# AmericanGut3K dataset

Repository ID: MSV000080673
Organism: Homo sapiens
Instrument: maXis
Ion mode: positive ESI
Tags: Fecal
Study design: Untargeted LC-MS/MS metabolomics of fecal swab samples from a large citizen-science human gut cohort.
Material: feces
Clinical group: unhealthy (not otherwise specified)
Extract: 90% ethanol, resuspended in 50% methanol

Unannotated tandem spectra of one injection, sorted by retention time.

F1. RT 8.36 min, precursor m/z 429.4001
81.0708=31|85.0324=23|109.1016=999|110.1049=93|127.1127=231|151.0863=23|165.0935=37|198.1455=23|215.0014=21|267.2643=45|295.1804=21|393.3324=20|393.3714=121|394.3810=47|409.3495=28|411.3944=91|427.3646=24

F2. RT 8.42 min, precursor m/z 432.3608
98.9843=313|137.0027=39|151.0767=43|151.1445=42|152.0808=117|163.0737=44|164.0835=201|167.0195=40|176.0846=92|189.0914=200|191.1080=999|192.1107=133|193.0875=62|211.9931=39|283.2591=43|403.3081=42|415.3582=43|432.3595=360

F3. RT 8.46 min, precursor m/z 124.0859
121.9636=41|124.0862=999

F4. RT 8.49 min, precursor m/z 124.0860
107.0630=51|124.0881=999

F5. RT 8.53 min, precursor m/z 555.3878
95.0881=26|96.0918=28|99.0845=22|117.0896=45|133.0868=21|137.0927=18|145.0663=22|175.1359=25|187.1485=19|188.1029=20|197.1386=19|227.1994=110|256.2696=26|311.3017=40|373.0651=23|509.4267=22|553.4194=36|555.3890=999

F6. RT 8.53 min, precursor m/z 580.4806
117.0967=73|119.0861=100|163.0589=71|163.0735=71|175.1358=120|207.1392=102|227.2018=93|255.2315=139|283.2615=143|311.2959=999|312.2985=170|437.3725=79|536.6672=73|541.4623=73|561.4975=75|578.3696=73|578.9092=75|580.4810=289

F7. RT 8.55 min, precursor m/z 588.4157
87.0443=78|89.0576=41|115.0773=40|117.0896=60|133.0871=77|134.0908=33|175.1327=61|199.1691=42|227.1295=34|227.2003=999|228.2052=154|233.1763=33|255.2357=48|311.2932=40|558.0151=45|585.4340=772|585.8823=38|586.4351=301

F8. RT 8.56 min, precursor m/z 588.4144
89.0594=61|115.1143=49|117.0930=58|121.1018=35|133.0867=117|175.1341=50|177.1149=45|199.1695=45|207.2098=25|227.2008=999|228.2037=172|255.2307=55|311.3006=54|585.4350=98|585.9108=48|586.0452=49|586.4095=81|586.9095=26

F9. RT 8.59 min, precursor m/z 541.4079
89.0580=24|99.0820=16|109.1006=18|111.1157=23|117.0942=50|227.0410=13|227.2014=80|282.2874=14|283.2676=15|284.2900=19|300.2909=14|309.3136=14|430.8022=21|450.5095=16|510.4114=15|522.4187=14|538.5433=16|541.4088=999

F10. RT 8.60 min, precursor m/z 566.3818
89.0609=97|102.0665=42|133.0857=108|135.1136=40|183.1737=76|199.1680=81|227.2004=999|228.2053=127|255.2317=46|282.2838=83|283.2654=108|309.2775=61|310.3118=52|311.2974=55|312.2982=52|541.3643=50|564.4082=50|566.3739=516

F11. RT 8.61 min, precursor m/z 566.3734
81.0693=29|87.0461=41|117.0537=58|117.0949=38|133.0829=34|175.1304=39|199.1677=72|227.1997=808|228.2050=123|282.2804=69|283.2648=143|309.2843=44|310.3158=93|311.3008=63|563.5633=30|563.8950=84|564.3854=41|566.3742=999

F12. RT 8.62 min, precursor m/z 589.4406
87.0454=121|99.0814=155|115.1126=438|117.0902=904|133.0876=93|173.1545=227|175.1323=383|199.1723=104|227.1992=441|233.1753=324|283.2646=215|291.2198=128|311.2957=378|339.3302=116|349.2553=169|586.4161=97|587.4103=999|587.4932=102

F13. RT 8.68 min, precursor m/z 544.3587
117.0898=44|146.1178=46|149.1348=41|177.1100=33|199.1740=38|200.1943=33|215.1456=33|227.2033=310|229.1984=44|283.2629=82|311.2866=64|312.2951=61|399.2569=38|437.3508=53|513.9482=39|541.3727=56|542.3857=58|544.3605=999

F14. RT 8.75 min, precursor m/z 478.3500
85.0659=109|87.0408=141|98.9852=446|116.9952=124|129.0550=124|175.0912=66|227.2020=999|228.2054=435|255.2272=121|259.2264=112|260.0236=69|264.2721=72|267.1706=98|311.2890=86|339.2849=72|403.3622=72|458.2677=78|476.3593=89

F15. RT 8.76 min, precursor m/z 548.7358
115.0740=119|117.0918=579|133.0845=163|137.1062=178|172.1418=117|175.1338=862|199.1684=999|215.1733=108|227.2004=912|228.2097=154|233.1697=160|278.2552=239|282.2819=125|311.2601=146|311.2933=746|508.5486=114|508.5913=114|545.4075=160

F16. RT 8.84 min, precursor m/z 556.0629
87.0471=147|95.0844=155|117.0928=999|133.0867=141|146.1063=144|175.1327=676|186.1224=287|187.1202=144|204.1511=153|215.1446=155|227.2025=278|228.2033=159|233.1723=628|273.1844=230|291.2181=257|302.2122=174|553.4023=227|554.4279=215

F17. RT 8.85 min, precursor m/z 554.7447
81.0316=236|99.0813=125|108.0860=213|115.0776=179|117.0915=999|137.1049=209|146.1123=236|166.1189=115|175.1345=938|186.1272=591|207.2089=115|215.1375=125|227.1939=341|233.1745=810|234.1760=118|291.2212=189|429.2880=115|522.4951=128

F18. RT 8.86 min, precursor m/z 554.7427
99.0821=202|108.0866=154|117.0907=999|157.1213=131|166.1294=225|175.1314=166|186.1209=295|215.1504=197|227.2029=312|233.1785=230|244.1656=136|253.8524=118|283.2621=123|291.2139=187|301.2189=108|447.2965=110|545.3719=151|551.6263=133

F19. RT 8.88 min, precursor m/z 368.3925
75.0676=54|95.0854=68|97.1020=54|123.1163=51|152.1186=66|166.1616=47|168.9794=62|183.1841=76|184.1717=56|187.1470=43|204.0495=45|256.2663=99|282.3209=43|285.0099=56|321.1852=62|368.3904=999

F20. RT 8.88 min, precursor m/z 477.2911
80.9710=40|87.0383=23|98.9846=999|106.0316=32|116.9939=57|120.0868=23|255.2362=36|267.1437=39|267.1739=110|268.1781=33|283.2609=34|319.9937=33|417.4364=24|435.3629=133|436.3753=47|445.2906=27|475.3079=36|475.4251=52

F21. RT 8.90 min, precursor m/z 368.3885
111.1144=50|117.0918=56|149.0579=46|189.8265=48|294.8088=34|299.0555=62|304.0865=36|366.3744=94|368.3912=999

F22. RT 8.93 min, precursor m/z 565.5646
99.0785=205|117.0913=546|137.1047=143|175.1334=158|233.1776=267|271.1914=134|281.2907=143|282.2817=999|283.2616=230|283.2859=193|299.3028=329|307.2587=126|309.3333=190|310.3100=873|311.3007=247|327.3420=129|351.2343=124|565.5712=836

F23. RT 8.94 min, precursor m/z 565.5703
87.0430=86|117.0906=555|146.1138=219|174.0727=125|175.1322=380|233.1708=97|281.2936=163|282.2793=946|283.2686=168|291.2085=105|299.3065=264|309.3284=150|310.3104=974|311.3146=278|327.3390=158|548.5132=93|563.3724=142|565.5682=999

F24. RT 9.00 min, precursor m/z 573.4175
115.0795=130|117.0910=999|159.1140=119|175.1357=694|176.1364=220|186.1247=400|204.1574=140|215.1484=193|216.0789=109|227.2016=313|233.1725=424|234.1808=233|244.1626=138|291.2132=154|390.2488=138|570.4281=117|571.4269=625|573.4095=395

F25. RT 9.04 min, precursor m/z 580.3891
85.1020=135|117.0913=250|175.1349=222|186.1234=121|227.1986=438|255.2348=184|262.7142=111|282.2818=157|324.2934=119|325.2949=101|496.3314=97|553.3736=117|577.3815=170|577.4247=127|577.4676=109|577.9098=143|578.4136=95|580.3867=999

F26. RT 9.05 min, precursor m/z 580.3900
89.0631=54|117.0902=251|124.0099=49|227.1998=176|255.2289=208|256.2371=125|280.2618=54|282.2797=208|283.2672=51|297.3013=55|324.2912=98|331.2279=55|380.2445=71|389.2515=73|470.1547=57|564.5334=60|577.9180=51|580.3878=999

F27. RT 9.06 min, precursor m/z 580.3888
117.0919=46|119.0693=32|215.1471=54|227.1973=136|235.1609=31|255.2361=99|256.2361=57|262.7039=49|280.2625=57|281.2609=36|281.3182=53|282.2839=64|354.2534=37|380.2231=32|564.5417=46|577.5491=39|577.8983=42|580.3885=999

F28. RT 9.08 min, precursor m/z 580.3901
92.9120=62|117.0880=76|175.1437=65|215.1453=106|233.1737=84|255.2310=154|273.1850=62|282.2736=137|283.2680=67|309.0690=67|335.2460=62|339.2185=67|368.3164=62|409.2677=65|565.5238=62|577.4804=101|578.4241=104|580.3893=999

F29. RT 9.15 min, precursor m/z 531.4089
81.0707=137|105.0003=562|107.0182=58|123.0109=61|125.1324=68|177.0250=51|198.9120=65|227.2001=48|262.2537=999|273.1862=94|280.2638=214|291.2017=159|345.2120=201|363.2159=98|504.4771=82|516.4735=320|528.3979=52|529.5013=57

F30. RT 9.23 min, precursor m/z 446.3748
83.0870=119|111.1159=85|139.0770=195|149.0250=127|164.0863=85|165.0923=142|179.0720=78|179.1005=86|193.0884=96|203.1043=122|206.1246=86|217.1244=141|399.2353=116|427.3630=150|428.3675=999|429.3699=202|444.3011=92|446.3744=266

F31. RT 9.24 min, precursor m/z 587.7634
87.0454=156|115.0749=81|117.0912=999|137.1049=84|146.1119=211|157.1263=74|166.1292=92|173.1161=76|175.1325=332|204.1637=81|227.1996=100|233.1752=303|262.2541=81|264.2664=195|291.2178=147|309.2305=71|569.5065=71|585.3887=189

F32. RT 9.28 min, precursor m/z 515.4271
178.8833=55|181.1570=40|187.1490=53|197.1153=42|199.1626=51|227.2008=999|228.2021=218|229.0683=60|241.2713=42|267.1669=128|319.3278=46|326.3307=68|371.1968=44|383.2000=46|436.3457=59|473.2108=64|494.4955=59|499.3946=64

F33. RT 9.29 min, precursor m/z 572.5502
99.0789=74|104.0565=87|121.0655=999|121.1000=87|122.0675=68|138.0901=633|165.0124=78|171.1199=102|175.1405=93|199.1165=78|227.1991=425|228.1982=105|282.2925=127|292.1826=81|427.2550=84|569.4825=93|570.4080=96|570.4525=78

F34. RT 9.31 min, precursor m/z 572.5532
121.0644=999|122.0676=89|138.0946=300|155.1758=80|192.1342=83|227.2039=333|228.2038=77|229.2137=89|261.1653=77|283.2684=86|284.7072=95|311.2928=83|396.0452=86|445.2569=149|468.7178=98|502.2657=80|570.4623=92|570.5414=86

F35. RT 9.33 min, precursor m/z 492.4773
89.0567=122|98.9829=270|121.0993=101|135.0835=142|191.1798=88|219.2135=108|228.2061=95|236.2379=941|237.2354=111|252.2607=95|254.2515=162|264.2696=999|265.2666=125|282.2825=186|391.3087=105|462.4573=108|490.4030=101|492.4828=739

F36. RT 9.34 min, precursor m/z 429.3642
95.0881=88|111.1208=93|136.0862=109|139.0756=106|149.0985=181|150.1008=101|160.0839=85|163.0793=91|163.1111=375|165.0915=999|177.0883=163|179.1039=119|205.1239=332|206.1297=106|219.1389=174|235.1367=104|401.3454=98|427.3026=145

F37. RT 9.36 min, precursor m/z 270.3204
79.0561=823|85.1021=794|129.1152=735|233.1923=999|235.1559=617|253.1711=999

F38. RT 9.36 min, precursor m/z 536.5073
117.0903=87|157.0998=79|198.9017=97|203.1898=77|236.2321=99|250.9713=74|254.2793=87|262.2495=404|264.2742=107|270.2849=74|281.2903=109|282.2790=999|283.2852=129|500.4767=114|518.4938=312|519.4977=164|533.3356=196|534.5674=117

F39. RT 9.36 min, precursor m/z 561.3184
237.2220=122|267.3043=134|268.2907=114|281.2969=184|282.2789=570|284.2952=86|297.2681=103|309.3270=103|310.3107=498|518.8370=86|522.5184=150|525.5977=95|539.5247=100|540.5261=267|558.5374=484|559.3853=999|559.5213=92|561.3240=868

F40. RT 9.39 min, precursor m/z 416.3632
117.0684=82|119.0636=74|119.0862=85|120.0855=88|150.0666=107|151.0793=752|165.0861=60|173.0981=99|177.0921=137|189.1207=66|191.1074=104|192.1110=60|247.1919=93|271.1516=74|399.2227=85|412.7576=69|414.4166=91|416.3681=999

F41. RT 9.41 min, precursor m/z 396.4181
85.0931=24|87.0476=28|89.0578=29|97.0660=34|172.1710=106|173.1788=24|201.2019=21|229.1909=30|276.9725=36|298.3110=27|324.3195=27|328.8210=41|394.2080=24|396.4228=999

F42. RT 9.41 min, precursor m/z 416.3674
83.0829=40|85.1000=35|122.0743=47|149.0947=33|150.0661=184|151.0756=999|161.0969=58|163.0805=52|164.0816=43|172.9733=38|177.0928=49|191.1113=156|205.1216=61|206.1212=36|248.1746=33|359.2994=35|414.1648=37|416.3649=835

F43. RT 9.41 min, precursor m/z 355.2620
81.0684=71|99.0438=86|119.0867=130|121.0995=160|125.1292=74|147.1133=80|149.1315=111|149.1451=105|153.0948=105|177.1274=111|213.1564=77|247.1654=74|259.1702=105|261.1877=123|285.0057=111|312.3260=80|340.1007=74|355.2611=999

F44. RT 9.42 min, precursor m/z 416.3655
122.0739=18|150.0679=129|151.0755=629|152.0829=109|163.0799=20|164.0872=25|176.0786=19|177.0898=58|178.0930=18|191.1083=111|205.1251=42|219.1497=19|220.1509=15|233.1458=21|352.3398=16|373.3270=24|397.3514=18|416.3654=999

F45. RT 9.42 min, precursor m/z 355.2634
105.0697=178|107.0852=156|121.1014=99|133.1647=99|145.1021=123|147.1200=202|161.1154=117|185.1297=150|199.1453=165|211.1459=141|225.1739=123|227.1844=147|239.1735=165|245.1646=138|247.1718=138|261.1842=129|337.2469=132|355.2666=999

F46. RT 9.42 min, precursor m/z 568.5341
81.0326=66|157.1216=60|252.2709=183|264.2681=999|265.2769=77|276.2671=58|282.2787=517|299.3022=133|309.3297=76|310.3095=512|311.3117=290|438.3517=106|502.5140=59|532.5082=87|550.5208=328|551.5220=199|565.5676=351|566.5690=267

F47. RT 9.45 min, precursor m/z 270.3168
113.0930=45|120.9918=32|137.9954=46|160.0953=36|270.3189=999

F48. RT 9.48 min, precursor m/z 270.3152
85.1000=81|270.3127=999

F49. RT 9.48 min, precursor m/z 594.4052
85.0294=53|203.1216=61|227.2007=185|255.2299=88|283.2619=87|284.2680=115|310.3149=136|311.2923=244|313.2722=175|327.3440=58|339.2834=75|355.0795=80|577.5140=78|578.5237=100|591.3458=95|591.9171=66|592.4268=107|594.4036=999

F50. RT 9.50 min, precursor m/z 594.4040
83.0839=58|89.0612=50|132.1055=51|227.1957=53|228.2097=64|239.2320=66|255.2291=126|256.2375=57|283.2660=64|310.3123=81|313.2720=184|339.2911=342|340.2917=102|577.4593=68|577.5190=203|578.5050=82|592.4199=49|594.4025=999

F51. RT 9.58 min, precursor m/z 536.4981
94.0641=48|100.0732=32|196.2080=41|234.2295=38|245.2251=34|250.2562=50|262.2124=56|262.2534=999|263.2563=245|264.2630=39|280.2604=187|281.2654=71|282.2769=218|500.4753=89|501.4947=42|518.4935=688|519.5010=269|533.3253=59

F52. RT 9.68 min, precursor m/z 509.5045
89.0586=98|157.1236=75|187.0303=66|226.2112=64|254.2484=990|255.2492=132|265.2517=68|271.2668=89|272.2278=77|281.2935=203|282.2821=985|283.2817=271|299.3023=216|310.3134=121|391.1312=77|436.3707=77|507.4147=84|509.5090=999

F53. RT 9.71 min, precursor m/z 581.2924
177.1210=58|262.2533=275|263.2554=48|264.2676=39|280.2690=73|283.2629=56|300.2855=49|452.3623=999|453.3022=40|453.3683=344|454.3735=78|544.4999=54|545.5129=52|562.5280=228|563.5137=148|578.5105=61|579.5440=70|581.2961=202

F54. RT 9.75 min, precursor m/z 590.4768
81.0301=53|132.0546=64|135.0821=59|217.1399=51|233.1725=53|310.2313=51|311.2832=51|418.2531=53|529.4269=53|531.3872=72|575.5349=51|576.5450=64|581.5338=57|587.4215=138|587.5461=127|588.3934=138|588.5325=110|590.4735=999

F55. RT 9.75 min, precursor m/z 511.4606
133.0814=144|144.0816=999|159.0890=87|161.1068=150|170.1203=100|209.1751=87|227.2053=197|253.2693=194|254.2525=272|270.3258=91|281.2440=106|282.2768=131|332.2676=128|495.5056=106|509.4276=94|509.5391=140|509.5828=103|511.4660=846

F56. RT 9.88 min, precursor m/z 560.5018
90.9739=22|124.0852=31|161.1309=27|261.1760=25|264.2692=53|280.2695=32|365.2329=21|372.2942=34|410.8485=36|458.2568=22|473.2573=26|497.9818=33|515.3147=21|516.3276=25|541.5472=26|557.2463=27|557.3827=32|560.4994=999

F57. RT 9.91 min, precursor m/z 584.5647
264.2711=156|268.2647=154|268.2991=98|280.2955=154|282.2780=122|298.3160=184|299.3137=152|316.3240=100|520.5049=166|548.5599=164|549.5468=122|564.5367=458|565.5491=212|566.5494=669|567.5560=292|582.4639=104|582.5488=476|584.5604=999

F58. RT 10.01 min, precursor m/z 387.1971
300.7628=72|340.3336=125|341.2025=147|385.2114=78|385.2457=53|385.2857=138|387.2021=999

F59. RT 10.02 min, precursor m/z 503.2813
95.0922=99|111.1221=82|190.0875=49|220.1116=60|221.2231=51|242.2836=46|249.1893=62|282.9948=62|418.9548=55|421.3693=49|457.2764=349|496.3123=51|496.5158=60|499.3669=51|500.4484=49|501.3476=225|501.4913=64|503.2798=999

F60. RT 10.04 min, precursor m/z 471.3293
133.0921=127|161.1350=121|165.0902=154|269.1900=76|283.1797=51|337.1165=58|343.8216=70|387.3226=54|397.3413=79|423.3246=61|425.2393=67|425.2838=64|459.5151=76|468.5490=136|469.1358=112|469.2933=73|469.4219=79|471.3265=999

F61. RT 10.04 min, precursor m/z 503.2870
88.0464=68|198.0854=34|199.1501=36|241.0863=47|253.0369=55|292.2295=38|295.1927=38|312.3059=64|336.7068=83|359.2386=45|409.1070=47|432.3224=45|457.2807=128|458.2812=79|463.4063=45|500.4959=126|501.3652=87|503.2851=999

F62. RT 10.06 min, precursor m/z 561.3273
128.0715=71|162.9108=75|171.1363=67|227.0193=57|261.7924=57|262.2528=75|264.2684=94|282.2785=100|421.1840=67|515.3161=96|516.2700=63|516.3251=80|546.5280=277|559.1417=92|559.3834=999|559.4636=59|559.5317=71|561.3283=958

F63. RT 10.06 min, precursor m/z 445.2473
105.0690=62|127.0481=59|139.0730=64|152.1538=41|177.1673=36|181.1566=52|186.0770=47|267.2108=33|282.2818=42|294.2218=42|341.1978=69|343.1952=36|399.2297=98|411.2701=34|442.2743=33|443.3022=236|443.3349=323|445.2434=999

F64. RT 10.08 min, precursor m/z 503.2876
84.0821=61|84.9961=36|95.0865=40|140.0446=40|280.9803=42|325.0788=44|337.0976=68|399.2322=48|411.2734=91|436.0489=59|457.2617=70|484.2841=42|500.3707=74|501.2452=44|501.2768=55|501.3264=57|501.3757=133|503.2803=999

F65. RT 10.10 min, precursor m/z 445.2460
149.1000=53|163.0012=48|168.0725=41|184.1151=58|186.9999=55|187.0370=63|189.1664=53|235.1282=48|291.1018=60|294.2260=46|307.3043=48|356.3007=65|399.2419=123|429.0895=53|443.2581=48|443.2986=319|443.3362=220|445.2397=999

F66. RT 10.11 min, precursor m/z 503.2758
121.0330=34|127.0404=78|203.0677=37|232.0881=71|311.2858=46|388.2142=35|399.2290=37|402.3766=53|411.2799=60|457.2751=247|458.2712=46|487.2702=46|499.7045=35|500.3114=56|500.5208=46|501.3260=74|501.3629=115|503.2819=999

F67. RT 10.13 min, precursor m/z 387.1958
87.0471=63|89.0603=49|164.9676=69|299.0595=41|341.1943=116|371.2258=55|385.2479=210|385.2814=96|387.1967=999

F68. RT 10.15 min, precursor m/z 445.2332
149.1372=213|167.0563=204|169.0479=222|179.8598=176|203.1789=204|242.1641=342|399.2374=453|400.2361=167|443.2090=185|443.2407=194|443.2992=999|443.3369=648

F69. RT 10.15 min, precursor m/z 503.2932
122.0744=428|199.1419=300|203.1806=342|222.2149=400|284.3012=428|302.2855=228|336.7241=300|399.2371=414|416.2260=342|456.3301=385|456.4541=342|457.2805=571|458.2827=956|459.2711=628|501.3395=542|501.3825=999

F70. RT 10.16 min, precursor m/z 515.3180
84.0456=794|117.0964=558|165.0553=999|247.7940=470|256.2553=882|311.2994=588|354.3885=676|360.3169=500|367.7931=558|404.1711=823|411.2762=588|435.3884=941|452.2644=794|454.9919=852|470.3127=500|485.8133=823|507.9653=470|513.3513=676

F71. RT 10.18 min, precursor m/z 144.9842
104.0448=26|121.9665=999|122.9634=25|123.9656=29|131.9613=152|144.9835=226

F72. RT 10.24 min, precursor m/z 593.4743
113.1307=52|121.1003=36|161.1009=28|167.0564=28|197.0110=36|264.2677=31|267.1389=47|283.2616=53|284.2686=33|301.0627=41|311.3061=93|335.2944=29|355.0701=38|434.3123=33|578.5554=90|590.3972=41|591.3640=60|593.4719=999

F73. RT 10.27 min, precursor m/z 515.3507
98.9864=70|189.1247=58|215.1765=58|257.2641=84|326.3463=49|349.1141=58|369.2315=52|411.2742=46|415.3851=64|469.2733=107|496.3652=122|511.1440=67|512.2628=58|512.4688=122|512.5118=127|513.3353=116|515.3555=999

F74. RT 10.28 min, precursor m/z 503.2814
95.0819=50|97.1020=43|196.7771=69|197.1897=69|302.2917=71|312.3037=99|399.2419=35|415.2297=41|447.2935=43|457.2828=91|500.3565=35|501.2976=35|501.3705=76|501.4790=41|503.2843=999
